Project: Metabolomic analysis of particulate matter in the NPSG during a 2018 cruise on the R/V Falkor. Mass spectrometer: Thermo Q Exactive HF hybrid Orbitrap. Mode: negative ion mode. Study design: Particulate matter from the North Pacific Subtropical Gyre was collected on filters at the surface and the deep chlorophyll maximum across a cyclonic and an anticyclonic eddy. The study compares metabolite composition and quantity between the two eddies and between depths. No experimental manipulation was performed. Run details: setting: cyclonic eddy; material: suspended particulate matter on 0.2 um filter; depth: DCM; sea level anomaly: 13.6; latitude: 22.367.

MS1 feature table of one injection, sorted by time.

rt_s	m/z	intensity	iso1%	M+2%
110	114.935	5.7e5	-	-
110	245.140	1.8e5	-	-
110	293.161	1.0e5	-	-
110	117.055	8.2e4	-	-
111	168.004	2.1e5	-	-
112	60.869	5.4e5	-	-
112	129.091	2.3e5	-	-
112	334.160	9.9e4	-	-
113	137.060	1.0e5	-	-
113	206.075	9.3e4	-	-
115	81.045	2.8e5	-	-
115	241.108	2.7e5	-	-
115	110.035	1.7e5	-	-
115	169.086	1.6e5	-	-
115	311.169	1.5e5	-	-
115	299.114	1.4e5	-	-
115	365.182	1.3e5	-	-
115	61.037	1.2e5	-	-
115	125.060	1.1e5	-	-
115	100.039	1.0e5	-	-
116	207.012	1.9e5	-	-
116	124.998	1.4e5	-	-
116	239.140	1.3e5	-	-
117	180.840	6.0e5	-	-
117	178.839	4.3e5	-	-
117	390.848	3.6e5	-	-
117	383.882	1.6e5	-	-
117	60.974	1.6e5	-	-
117	393.214	1.4e5	-	-
117	239.093	1.2e5	-	-
117	145.086	8.9e4	-	-
118	392.847	3.6e5	-	-
118	322.715	2.6e5	-	-
118	381.882	2.0e5	-	-
118	604.851	1.4e5	-	-
118	122.035	1.1e5	-	-
119	320.717	2.0e5	-	-
119	61.010	1.5e5	-	-
119	260.122	1.4e5	-	-
120	171.102	2.7e5	-	-
120	182.837	9.4e4	-	-
120	215.092	6.1e5	-	-
120	235.119	3.8e5	-	-
120	187.097	3.5e5	-	-
120	257.103	2.3e5	-	-
120	199.097	2.0e5	-	-
120	349.187	1.5e5	-	-
120	213.113	1.1e5	-	-
121	185.081	5.9e5	-	-
121	115.075	5.8e5	-	-
121	60.869	4.9e5	-	-
121	303.145	2.2e5	-	-
121	227.366	1.9e5	-	-
121	283.119	1.5e5	-	-
121	301.130	1.4e5	-	-
121	123.044	1.4e5	-	-
121	183.102	9.4e4	-	-
121	305.161	9.0e4	-	-
122	219.124	5.2e5	-	-
122	335.172	4.8e5	-	-
122	291.145	4.2e5	-	-
122	199.007	2.2e5	-	-
122	247.119	2.0e5	-	-
122	299.150	2.0e5	-	-
122	227.092	1.8e5	-	-
122	331.140	1.7e5	-	-
122	319.140	1.7e5	-	-
122	61.009	1.6e5	-	-
122	225.113	1.1e5	-	-
122	167.071	1.0e5	-	-
123	201.077	5.1e5	-	-
123	243.124	4.4e5	-	-
123	237.124	4.0e5	-	-
123	275.114	3.1e5	-	-
123	201.113	2.6e5	-	-
123	60.979	1.6e5	-	-
123	261.135	1.4e5	-	-
123	151.039	1.1e5	-	-
124	245.103	5.0e5	-	-
124	217.108	4.4e5	-	-
124	235.082	2.1e5	-	-
124	243.088	2.0e5	-	-
124	150.055	1.3e5	-	-
124	135.044	8.3e4	-	-
125	203.092	5.9e5	-	-
125	231.087	5.0e5	-	-
125	143.070	3.9e5	-	-
125	82.040	3.5e5	-	-
125	101.060	3.2e5	-	-
125	171.067	2.6e5	-	-
125	107.024	2.3e5	-	-
125	133.051	2.1e5	-	-
125	124.051	2.0e5	-	-
125	83.049	1.7e5	-	-
125	191.092	1.6e5	-	-
125	215.129	1.2e5	-	-
125	111.019	1.2e5	-	-
125	199.061	9.9e4	-	-
126	82.029	2.8e5	-	-
126	101.023	1.6e5	-	-
